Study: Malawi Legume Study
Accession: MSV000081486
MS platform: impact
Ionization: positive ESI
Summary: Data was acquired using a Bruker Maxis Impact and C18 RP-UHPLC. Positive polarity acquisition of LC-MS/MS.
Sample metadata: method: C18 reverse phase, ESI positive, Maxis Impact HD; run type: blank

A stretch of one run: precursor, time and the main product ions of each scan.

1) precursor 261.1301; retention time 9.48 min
80.949 / 65
90.976 / 294
110.991 / 54
126.031 / 202
135.091 / 62
148.008 / 56
186.088 / 65
193.998 / 65
196.053 / 86
198.089 / 62
204.079 / 86
214.008 / 54
216.125 / 86
217.118 / 80
220.069 / 65
239.006 / 98
259.132 / 140
261.130 / 999

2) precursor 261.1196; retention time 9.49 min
90.977 / 999
126.028 / 666
141.091 / 578
143.069 / 456
155.067 / 421
158.961 / 841
172.086 / 368
197.980 / 403

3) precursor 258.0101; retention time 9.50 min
87.977 / 378
90.977 / 999
104.007 / 182
105.001 / 76
107.970 / 63
120.986 / 63
131.058 / 60
147.013 / 117
148.010 / 174
151.111 / 84
159.091 / 57
189.085 / 60
190.024 / 286
191.016 / 139
196.090 / 87
202.083 / 57
249.249 / 71
256.130 / 71

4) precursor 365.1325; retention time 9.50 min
87.977 / 96
90.976 / 506
113.129 / 100
139.045 / 109
158.096 / 105
158.961 / 219
176.969 / 109
177.096 / 109
226.950 / 999
227.072 / 137
227.952 / 100
231.061 / 132
252.123 / 105
252.873 / 109
282.102 / 123
293.175 / 114
363.208 / 274
363.281 / 169

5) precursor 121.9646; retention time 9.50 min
83.059 / 40
121.965 / 999

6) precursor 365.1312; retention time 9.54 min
89.059 / 31
90.974 / 151
104.011 / 35
129.983 / 25
136.969 / 35
158.963 / 97
163.000 / 56
170.032 / 36
179.186 / 38
219.069 / 31
224.087 / 27
226.954 / 130
244.114 / 35
274.102 / 29
307.127 / 29
321.901 / 31
363.178 / 40
365.136 / 999

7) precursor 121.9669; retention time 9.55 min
81.071 / 56
82.068 / 44
95.056 / 72
107.058 / 85
121.965 / 999

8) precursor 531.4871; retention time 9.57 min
90.978 / 106
111.088 / 55
158.962 / 154
191.012 / 58
195.969 / 82
205.147 / 43
226.950 / 359
227.954 / 46
235.964 / 83
251.013 / 43
269.044 / 48
353.934 / 52
362.923 / 105
444.378 / 64
488.333 / 47
516.299 / 50
529.422 / 47
531.484 / 999

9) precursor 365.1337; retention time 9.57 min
80.953 / 28
90.976 / 212
158.963 / 233
162.995 / 23
184.887 / 63
191.013 / 69
191.997 / 21
226.948 / 182
227.940 / 27
229.121 / 24
242.141 / 23
252.881 / 26
265.133 / 24
273.128 / 21
298.894 / 34
319.192 / 24
361.803 / 21
365.137 / 999

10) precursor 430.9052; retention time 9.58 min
90.975 / 261
158.961 / 337
169.030 / 58
215.999 / 60
216.902 / 110
226.923 / 54
226.950 / 999
227.947 / 54
242.845 / 52
292.980 / 64
295.888 / 74
297.104 / 79
360.913 / 52
428.285 / 110
428.303 / 116
429.214 / 79
429.278 / 380
429.348 / 52

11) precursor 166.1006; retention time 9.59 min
83.061 / 82
124.087 / 842
125.074 / 61
125.088 / 86
148.085 / 72
149.072 / 34
166.098 / 999

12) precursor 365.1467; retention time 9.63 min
90.976 / 783
90.995 / 117
104.007 / 107
121.064 / 77
158.963 / 999
170.025 / 83
221.092 / 120
226.950 / 912
228.935 / 100
233.019 / 83
243.101 / 133
293.138 / 107
297.091 / 107
300.119 / 77
323.137 / 80
347.321 / 80
348.162 / 80
363.184 / 183

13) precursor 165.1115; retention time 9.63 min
124.087 / 999
124.115 / 41
125.071 / 82
148.085 / 128
165.114 / 285

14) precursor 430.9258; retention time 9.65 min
90.978 / 205
158.964 / 427
165.016 / 68
180.136 / 55
199.996 / 73
226.099 / 64
226.948 / 999
234.018 / 57
235.963 / 87
250.113 / 68
276.977 / 66
296.886 / 66
300.959 / 80
365.204 / 98
383.274 / 62
428.314 / 358
429.183 / 66
429.289 / 303

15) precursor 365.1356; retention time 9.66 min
90.976 / 131
104.008 / 13
108.990 / 13
158.963 / 109
161.058 / 14
163.000 / 26
191.062 / 13
193.007 / 13
199.002 / 14
209.084 / 14
223.101 / 13
226.951 / 157
307.189 / 14
313.809 / 13
363.185 / 16
363.223 / 24
363.249 / 21
365.135 / 999

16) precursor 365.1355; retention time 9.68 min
90.976 / 115
97.062 / 11
101.047 / 15
123.038 / 11
158.965 / 80
169.029 / 11
226.919 / 18
226.950 / 182
228.952 / 14
230.990 / 18
234.077 / 12
243.091 / 11
265.175 / 13
286.850 / 12
316.990 / 11
363.172 / 41
363.208 / 12
365.134 / 999

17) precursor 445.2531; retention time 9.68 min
140.066 / 90
181.096 / 108
185.779 / 119
193.124 / 79
195.969 / 140
249.005 / 87
263.949 / 128
267.141 / 105
331.947 / 218
332.943 / 87
341.190 / 84
350.081 / 82
389.308 / 76
399.236 / 291
399.921 / 90
443.189 / 116
443.229 / 172
443.334 / 999

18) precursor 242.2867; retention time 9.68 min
85.102 / 707
87.973 / 458
90.974 / 375
107.967 / 645
149.108 / 395
168.071 / 604
184.887 / 999
198.094 / 479
201.100 / 354
226.147 / 416

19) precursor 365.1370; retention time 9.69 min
80.947 / 17
84.988 / 13
90.976 / 63
101.073 / 12
132.991 / 13
137.055 / 24
158.964 / 89
170.031 / 17
184.887 / 19
195.975 / 12
198.995 / 13
226.950 / 208
231.059 / 16
253.920 / 21
264.130 / 15
363.164 / 14
363.248 / 13
365.135 / 999

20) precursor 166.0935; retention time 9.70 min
84.046 / 53
124.087 / 999
125.074 / 72
148.087 / 104

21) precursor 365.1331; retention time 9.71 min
90.976 / 122
104.985 / 19
148.004 / 20
158.959 / 45
185.894 / 29
199.080 / 24
226.950 / 198
228.956 / 27
229.067 / 26
254.113 / 18
297.105 / 19
306.173 / 23
307.005 / 23
307.157 / 19
351.203 / 18
363.149 / 24
363.234 / 22
365.135 / 999

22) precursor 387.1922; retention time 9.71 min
151.005 / 63
155.974 / 68
168.036 / 66
169.032 / 158
184.979 / 53
191.018 / 97
195.975 / 54
238.969 / 65
252.875 / 66
308.974 / 54
316.970 / 54
341.184 / 110
343.980 / 58
346.986 / 68
385.213 / 73
385.259 / 211
385.294 / 93
387.196 / 999

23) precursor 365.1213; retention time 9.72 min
90.975 / 587
113.063 / 110
122.071 / 120
133.082 / 93
158.963 / 453
163.997 / 93
195.122 / 82
226.949 / 999
227.957 / 106
228.949 / 110
231.092 / 86
243.102 / 165
296.915 / 110
298.983 / 113
305.138 / 93
329.154 / 86
337.158 / 89
363.180 / 264

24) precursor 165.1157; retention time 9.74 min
80.946 / 55
81.044 / 82
83.060 / 91
122.961 / 40
123.051 / 73
124.086 / 999
125.086 / 113
131.055 / 40
137.069 / 42
148.088 / 113
149.088 / 91
150.068 / 73
165.113 / 797

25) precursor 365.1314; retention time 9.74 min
90.977 / 204
92.980 / 19
146.030 / 22
153.058 / 22
158.932 / 18
158.964 / 97
170.031 / 17
191.011 / 17
214.038 / 17
216.927 / 17
226.952 / 164
243.097 / 31
252.871 / 25
263.125 / 24
299.051 / 27
363.166 / 28
363.209 / 31
365.137 / 999

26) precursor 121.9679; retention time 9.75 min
103.053 / 64
108.942 / 41
121.967 / 999

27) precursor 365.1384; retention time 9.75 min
87.974 / 27
90.977 / 150
91.979 / 24
147.014 / 28
158.960 / 67
163.000 / 24
163.077 / 31
195.948 / 28
195.987 / 28
223.099 / 26
226.949 / 267
229.051 / 27
229.090 / 27
243.095 / 27
250.963 / 24
299.942 / 25
363.157 / 44
365.137 / 999

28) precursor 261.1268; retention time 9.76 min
90.976 / 323
125.031 / 88
126.029 / 277
148.009 / 122
148.095 / 60
158.963 / 120
191.150 / 55
192.151 / 48
197.021 / 57
261.130 / 999

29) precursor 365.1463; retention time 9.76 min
80.945 / 54
90.977 / 442
108.981 / 61
115.074 / 81
158.964 / 756
177.086 / 63
184.897 / 81
187.113 / 97
217.113 / 58
218.052 / 56
226.950 / 999
227.954 / 65
233.022 / 83
243.100 / 76
246.257 / 72
277.147 / 76
318.267 / 56
363.158 / 112

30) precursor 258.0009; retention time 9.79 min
87.977 / 271
89.061 / 74
90.976 / 999
98.115 / 43
104.006 / 96
105.004 / 53
120.988 / 153
129.982 / 62
147.014 / 77
147.116 / 62
148.010 / 120
170.071 / 41
176.089 / 55
189.048 / 91
190.022 / 93
191.005 / 43
218.138 / 46
239.157 / 84

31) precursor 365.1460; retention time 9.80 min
82.943 / 88
90.976 / 971
113.059 / 108
129.068 / 100
158.965 / 939
162.996 / 100
163.072 / 96
216.922 / 152
221.170 / 92
226.952 / 999
228.956 / 120
231.118 / 104
253.888 / 100
299.994 / 140
321.064 / 144
324.308 / 116
363.104 / 148
363.167 / 172

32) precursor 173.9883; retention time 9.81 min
130.056 / 500
131.059 / 772
160.104 / 999
173.986 / 704

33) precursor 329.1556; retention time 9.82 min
90.955 / 52
90.978 / 236
96.923 / 58
148.081 / 41
149.057 / 68
158.962 / 207
171.037 / 58
189.135 / 79
195.972 / 45
207.105 / 43
207.128 / 68
208.125 / 67
262.871 / 47
283.149 / 122
287.158 / 41
309.107 / 43
327.180 / 54
329.156 / 999

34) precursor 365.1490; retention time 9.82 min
87.977 / 70
90.977 / 837
121.065 / 65
158.942 / 77
158.963 / 270
162.998 / 74
172.999 / 74
184.883 / 63
226.950 / 999
230.944 / 70
240.093 / 72
252.883 / 119
296.952 / 77
298.969 / 94
306.151 / 70
322.967 / 65
341.988 / 63
363.170 / 77

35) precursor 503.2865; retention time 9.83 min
90.978 / 419
132.986 / 276
158.943 / 266
191.027 / 295
207.981 / 314
208.121 / 304
255.241 / 342
268.973 / 323
298.972 / 495
320.871 / 247
323.005 / 266
323.917 / 266
337.092 / 266
389.907 / 314
457.277 / 847
501.211 / 390
501.293 / 428
501.346 / 999

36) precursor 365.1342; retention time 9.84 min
90.977 / 86
128.039 / 11
147.015 / 17
151.100 / 10
158.961 / 52
170.030 / 17
171.028 / 11
182.897 / 10
207.145 / 12
223.092 / 17
226.950 / 136
232.980 / 10
233.012 / 13
303.155 / 13
363.106 / 12
363.173 / 21
363.214 / 17
365.137 / 999

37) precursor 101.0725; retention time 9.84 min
83.085 / 38
84.088 / 21
101.071 / 999

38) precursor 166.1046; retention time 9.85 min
83.059 / 43
107.062 / 48
124.087 / 999
125.074 / 132
148.090 / 78

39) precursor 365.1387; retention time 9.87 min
90.976 / 137
127.075 / 12
148.018 / 15
150.929 / 12
158.963 / 118
162.996 / 26
170.029 / 13
179.101 / 13
226.869 / 16
226.952 / 113
228.952 / 12
231.077 / 12
252.880 / 15
298.965 / 20
347.263 / 13
363.182 / 27
363.245 / 18
365.136 / 999

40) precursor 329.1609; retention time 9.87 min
90.976 / 571
148.010 / 88
149.061 / 88
153.058 / 71
157.069 / 91
158.964 / 178
163.006 / 75
166.096 / 75
183.052 / 81
183.101 / 75
190.904 / 126
194.113 / 75
203.051 / 71
207.128 / 123
263.960 / 146
323.147 / 88
327.377 / 130
329.165 / 999

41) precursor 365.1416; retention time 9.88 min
90.976 / 66
113.060 / 28
135.003 / 17
147.013 / 21
158.964 / 190
162.995 / 23
184.886 / 28
226.948 / 198
243.104 / 19
244.109 / 23
250.058 / 22
252.866 / 18
277.113 / 22
311.051 / 34
335.155 / 20
362.814 / 23
363.177 / 24
365.136 / 999

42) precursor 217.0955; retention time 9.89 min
80.948 / 999
90.976 / 349
135.095 / 97
148.010 / 322
155.966 / 129
173.986 / 118
175.106 / 118
202.074 / 91

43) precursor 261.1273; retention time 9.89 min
90.977 / 268
124.083 / 49
126.028 / 102
147.078 / 42
148.008 / 42
158.961 / 97
159.006 / 44
174.102 / 37
184.087 / 37
201.126 / 37
202.080 / 37
203.093 / 42
218.132 / 36
218.961 / 34
232.078 / 46
261.130 / 999

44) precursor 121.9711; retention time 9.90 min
121.055 / 51
121.966 / 862
122.067 / 274
122.095 / 999

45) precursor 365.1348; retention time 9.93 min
80.945 / 23
90.976 / 252
153.053 / 28
158.962 / 159
162.998 / 31
172.010 / 19
195.143 / 20
226.951 / 264
227.954 / 27
231.061 / 26
238.109 / 21
244.109 / 25
297.124 / 20
299.194 / 22
321.914 / 24
363.160 / 59
363.223 / 20
365.136 / 999

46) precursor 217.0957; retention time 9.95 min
80.948 / 999
90.978 / 159
105.005 / 153
111.064 / 106
121.087 / 135
132.895 / 176
148.065 / 147
158.071 / 123
170.965 / 135
172.090 / 129
215.086 / 94

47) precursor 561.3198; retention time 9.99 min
90.977 / 101
158.966 / 123
207.158 / 60
226.950 / 115
227.092 / 60
244.850 / 60
278.000 / 70
282.279 / 64
305.168 / 62
337.099 / 60
339.142 / 60
451.068 / 66
457.271 / 66
515.315 / 70
559.382 / 687
559.458 / 62
559.524 / 999
561.326 / 880

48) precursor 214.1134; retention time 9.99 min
80.949 / 225
129.043 / 216
141.982 / 162
146.084 / 279
148.060 / 198
201.995 / 153
214.114 / 999

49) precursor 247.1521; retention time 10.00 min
124.088 / 999
125.086 / 163
148.090 / 54
162.909 / 41
165.112 / 74
190.089 / 50
190.123 / 48
204.092 / 70
206.125 / 50
243.877 / 44
245.096 / 48
245.157 / 52

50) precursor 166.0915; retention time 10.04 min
107.061 / 49
124.086 / 999
125.073 / 118
126.076 / 45
148.087 / 54
149.082 / 42

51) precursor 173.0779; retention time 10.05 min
102.067 / 85
130.061 / 110
135.075 / 55
158.065 / 40
173.079 / 999

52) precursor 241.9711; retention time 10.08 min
87.976 / 436
88.980 / 436
90.976 / 999
107.945 / 400
107.969 / 508
151.981 / 381
171.099 / 508
173.990 / 472
175.955 / 381
184.878 / 345
195.975 / 636
201.122 / 363
212.125 / 309
213.974 / 363

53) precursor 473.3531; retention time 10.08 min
87.042 / 48
87.974 / 62
148.009 / 56
181.085 / 48
259.009 / 74
270.980 / 46
295.889 / 67
319.168 / 46
327.133 / 42
335.169 / 41
337.100 / 118
338.008 / 42
339.167 / 51
405.120 / 44
471.328 / 999
471.562 / 42

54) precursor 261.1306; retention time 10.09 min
90.977 / 62
91.981 / 82
92.982 / 59
117.068 / 62
123.040 / 64
124.955 / 54
126.025 / 134
155.967 / 62
159.116 / 64
174.070 / 57
179.102 / 62
179.140 / 72
190.114 / 75
203.070 / 54
216.153 / 67
219.138 / 64
245.120 / 62
261.128 / 999

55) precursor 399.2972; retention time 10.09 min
87.980 / 402
122.020 / 286
123.032 / 337
125.022 / 350
152.002 / 311
154.093 / 311
212.058 / 311
233.028 / 714
233.077 / 363
234.062 / 415
267.123 / 311
283.262 / 325
283.979 / 299
333.007 / 286
333.127 / 325
397.184 / 999
397.253 / 714
397.289 / 844

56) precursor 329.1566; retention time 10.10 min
90.978 / 700
124.084 / 183
137.103 / 70
142.025 / 76
148.003 / 61
151.149 / 91
158.962 / 241
190.971 / 58
190.999 / 61
193.037 / 67
207.128 / 204
231.116 / 67
263.956 / 110
268.064 / 107
268.255 / 73
284.156 / 140
325.199 / 64
329.156 / 999

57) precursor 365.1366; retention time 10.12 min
90.976 / 196
129.960 / 23
146.973 / 27
148.012 / 17
158.965 / 188
184.893 / 22
195.966 / 18
226.952 / 135
227.952 / 28
279.156 / 22
283.043 / 19
291.807 / 22
297.146 / 21
309.168 / 21
340.989 / 19
363.012 / 24
363.251 / 44
365.136 / 999

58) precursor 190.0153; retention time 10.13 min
81.069 / 73
87.977 / 999
104.010 / 746
104.044 / 73
107.059 / 100
108.900 / 76
122.019 / 174
125.067 / 67
131.064 / 165
136.088 / 49
145.069 / 64
148.004 / 52
162.104 / 67
172.079 / 79
173.067 / 55

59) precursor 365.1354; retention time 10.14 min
90.977 / 164
128.955 / 17
152.959 / 16
158.962 / 127
162.999 / 16
179.067 / 15
191.015 / 20
226.953 / 176
228.959 / 48
230.017 / 20
235.242 / 18
244.111 / 15
261.181 / 18
277.137 / 18
297.029 / 19
298.980 / 19
305.199 / 24
365.138 / 999

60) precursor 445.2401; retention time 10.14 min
90.975 / 261
162.855 / 103
195.971 / 310
226.953 / 103
233.024 / 137
242.016 / 97
243.942 / 188
255.125 / 146
263.957 / 249
276.187 / 121
276.956 / 112
297.010 / 97
303.029 / 103
309.027 / 125
331.949 / 176
378.895 / 109
399.240 / 322
443.338 / 999

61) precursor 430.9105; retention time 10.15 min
90.977 / 281
100.112 / 51
121.044 / 46
148.013 / 44
151.079 / 43
158.967 / 189
161.023 / 49
181.088 / 43
191.028 / 44
226.951 / 999
227.953 / 94
267.124 / 44
362.893 / 44
385.195 / 53
428.305 / 160
429.172 / 49
429.237 / 107
429.291 / 146

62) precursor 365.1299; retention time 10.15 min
82.944 / 17
90.977 / 117
107.070 / 18
129.990 / 16
147.013 / 21
158.911 / 22
158.966 / 136
163.002 / 42
170.034 / 54
179.079 / 18
193.077 / 18
226.952 / 230
227.969 / 25
230.991 / 25
239.283 / 16
252.018 / 19
363.185 / 26
365.135 / 999

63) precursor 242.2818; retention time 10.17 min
79.056 / 51
90.976 / 81
107.966 / 107
136.083 / 71
140.048 / 49
152.970 / 98
174.003 / 76
174.999 / 93
175.026 / 71
186.210 / 61
191.027 / 46
195.971 / 100
200.104 / 64
200.119 / 73
202.095 / 44
213.980 / 149
214.072 / 66
242.284 / 999

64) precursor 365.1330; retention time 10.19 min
90.977 / 197
132.986 / 17
158.964 / 85
159.970 / 25
162.995 / 35
173.094 / 16
226.916 / 15
226.951 / 162
228.962 / 14
230.986 / 16
231.060 / 15
243.117 / 15
250.065 / 14
295.017 / 16
305.173 / 16
363.174 / 30
363.250 / 26
365.138 / 999

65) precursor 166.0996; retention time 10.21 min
124.087 / 716
125.083 / 117
148.087 / 34
166.098 / 999

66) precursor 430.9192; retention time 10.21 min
90.976 / 144
125.113 / 70
133.087 / 53
158.966 / 253
170.024 / 47
184.986 / 49
203.075 / 72
226.924 / 80
226.951 / 999
227.948 / 95
259.011 / 47
297.910 / 51
361.896 / 49
428.231 / 129
428.307 / 215
429.184 / 53
429.281 / 351
429.320 / 133

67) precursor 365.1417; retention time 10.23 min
90.975 / 158
137.055 / 29
138.067 / 17
144.985 / 17
158.968 / 169
170.023 / 25
180.106 / 20
197.018 / 21
201.030 / 18
218.100 / 20
226.920 / 18
226.953 / 301
235.965 / 19
293.158 / 17
329.192 / 17
363.148 / 27
363.202 / 33
365.137 / 999

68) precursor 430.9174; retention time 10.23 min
87.974 / 52
90.978 / 231
158.964 / 201
161.016 / 66
182.030 / 64
189.918 / 52
195.943 / 54
221.068 / 60
226.953 / 999
236.119 / 58
288.041 / 60
294.938 / 96
365.136 / 56
415.249 / 58
426.235 / 58
428.271 / 58
428.309 / 60
429.287 / 404

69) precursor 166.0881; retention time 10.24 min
124.087 / 999
125.072 / 90
125.091 / 50
148.091 / 73

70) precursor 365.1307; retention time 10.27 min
90.976 / 220
91.980 / 25
104.009 / 27
136.045 / 26
158.964 / 184
179.074 / 19
195.970 / 24
205.043 / 21
226.950 / 230
227.953 / 23
237.102 / 24
290.999 / 23
293.100 / 23
318.956 / 21
326.992 / 39
363.152 / 22
363.245 / 23
365.133 / 999

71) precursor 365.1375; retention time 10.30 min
90.977 / 197
124.075 / 24
131.066 / 19
158.965 / 166
159.969 / 19
226.951 / 194
227.953 / 21
243.097 / 48
290.100 / 21
298.105 / 22
298.980 / 27
301.178 / 19
303.230 / 19
321.922 / 19
324.199 / 26
349.170 / 24
363.176 / 21
365.134 / 999

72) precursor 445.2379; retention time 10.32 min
87.976 / 80
170.034 / 75
195.970 / 75
226.949 / 68
243.937 / 65
263.954 / 112
286.068 / 57
295.155 / 73
307.156 / 58
312.145 / 62
315.090 / 87
331.951 / 198
334.115 / 83
377.157 / 60
399.228 / 78
443.220 / 122
443.335 / 484
445.240 / 999

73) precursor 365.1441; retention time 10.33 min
90.977 / 999
100.111 / 57
138.063 / 74
158.964 / 410
163.080 / 68
187.077 / 82
226.951 / 461
227.961 / 136
231.060 / 62
235.089 / 71
243.101 / 144
250.964 / 62
253.933 / 113
266.106 / 79
295.113 / 99
303.130 / 65
312.855 / 79
363.176 / 181

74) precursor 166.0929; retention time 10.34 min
84.044 / 40
123.091 / 43
124.087 / 999
148.087 / 60
149.074 / 95
